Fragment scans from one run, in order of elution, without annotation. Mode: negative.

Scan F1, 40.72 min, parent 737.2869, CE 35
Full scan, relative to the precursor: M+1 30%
<peaks>
235.045  18.0
277.040  70.7
321.092  44.3
327.201  20.6
415.343  100.0
417.419  34.0
441.401  17.7
485.320  84.6
487.226  33.1
561.499  43.1
575.353  27.0
649.438  27.7
651.356  44.8
657.596  22.3
692.469  22.1
693.396  76.4
699.622  32.8
718.988  46.7
</peaks>

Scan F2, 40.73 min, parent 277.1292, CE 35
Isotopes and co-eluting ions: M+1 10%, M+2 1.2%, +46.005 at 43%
<peaks>
96.906  16.6
125.132  12.0
131.130  28.8
138.953  33.2
144.965  7.9
146.999  13.5
162.944  12.6
164.048  37.8
178.879  30.1
215.013  39.5
233.223  100.0
234.913  5.7
241.168  82.4
243.279  14.5
249.083  23.4
250.182  10.3
259.178  79.0
271.016  7.0
</peaks>

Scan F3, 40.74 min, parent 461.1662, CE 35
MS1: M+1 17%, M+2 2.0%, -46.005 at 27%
<peaks>
415.259  100.0
</peaks>

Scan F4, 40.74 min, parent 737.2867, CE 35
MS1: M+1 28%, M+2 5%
<peaks>
415.209  86.0
417.311  22.4
441.306  14.5
485.203  34.8
544.768  9.7
560.938  20.5
561.575  12.3
575.402  15.6
615.496  10.5
645.505  13.1
649.440  64.1
651.437  43.2
675.292  10.4
692.416  9.8
693.264  100.0
718.008  17.5
719.399  56.3
728.442  13.2
</peaks>

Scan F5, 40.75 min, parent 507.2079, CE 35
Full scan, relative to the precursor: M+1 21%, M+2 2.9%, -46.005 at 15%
<peaks>
461.275  100.0
489.390  2.5
</peaks>

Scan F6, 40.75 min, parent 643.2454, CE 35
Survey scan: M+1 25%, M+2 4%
<peaks>
335.264  5.5
363.426  3.8
417.333  4.6
447.292  8.7
465.345  47.0
466.363  100.0
467.376  40.4
471.204  13.0
507.369  4.4
542.424  4.7
555.366  5.4
557.294  6.6
581.363  4.5
599.345  7.5
611.356  4.8
613.372  4.2
624.533  27.5
625.424  26.8
</peaks>

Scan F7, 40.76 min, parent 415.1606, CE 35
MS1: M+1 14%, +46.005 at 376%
<peaks>
131.038  21.8
143.026  13.5
148.957  100.0
160.868  10.5
191.105  30.6
206.964  3.0
211.194  3.7
220.162  3.3
220.892  27.3
250.888  19.4
275.168  4.4
280.979  2.4
293.206  18.7
310.926  11.0
368.454  3.3
371.064  6.6
397.040  2.1
</peaks>

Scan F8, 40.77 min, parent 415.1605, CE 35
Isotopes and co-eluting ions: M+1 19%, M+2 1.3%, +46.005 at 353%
<peaks>
130.976  16.7
142.943  7.8
148.872  100.0
160.929  8.2
178.999  4.2
191.028  36.2
211.163  3.6
220.805  26.8
251.045  22.2
275.137  7.4
280.869  2.6
283.312  3.1
293.160  21.1
310.942  17.4
369.230  2.4
371.229  5.1
</peaks>

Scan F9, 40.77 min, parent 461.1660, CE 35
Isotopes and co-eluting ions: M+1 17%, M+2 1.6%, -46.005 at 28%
<peaks>
149.015  2.7
293.043  5.8
329.237  4.2
367.295  4.2
415.301  38.5
416.301  100.0
443.276  2.4
</peaks>

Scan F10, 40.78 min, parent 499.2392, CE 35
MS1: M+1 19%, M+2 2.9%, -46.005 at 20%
<peaks>
453.366  100.0
</peaks>

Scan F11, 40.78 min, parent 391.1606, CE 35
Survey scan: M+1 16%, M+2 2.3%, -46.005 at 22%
<peaks>
345.246  100.0
373.338  3.6
</peaks>

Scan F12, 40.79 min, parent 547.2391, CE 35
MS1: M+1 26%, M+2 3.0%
<peaks>
173.038  22.5
175.028  36.8
191.062  7.4
193.016  19.0
215.152  15.6
235.119  7.7
251.118  4.5
323.038  14.3
337.059  6.0
341.018  5.4
349.176  5.0
429.390  12.5
487.316  55.4
503.569  7.2
505.385  13.4
507.293  6.0
517.033  8.3
529.320  100.0
</peaks>

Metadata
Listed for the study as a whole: Petroselinum crispum, blank sample
Acquired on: LTQ-FT (Thermo Fisher Scientific)
Sample: tissue: shoot; organism: Petroselinum crispum; treatment: cultivation shelf grown, 34S labeled; cultivar: Paramount
Study: LC-MS analysis of parsley
Accession: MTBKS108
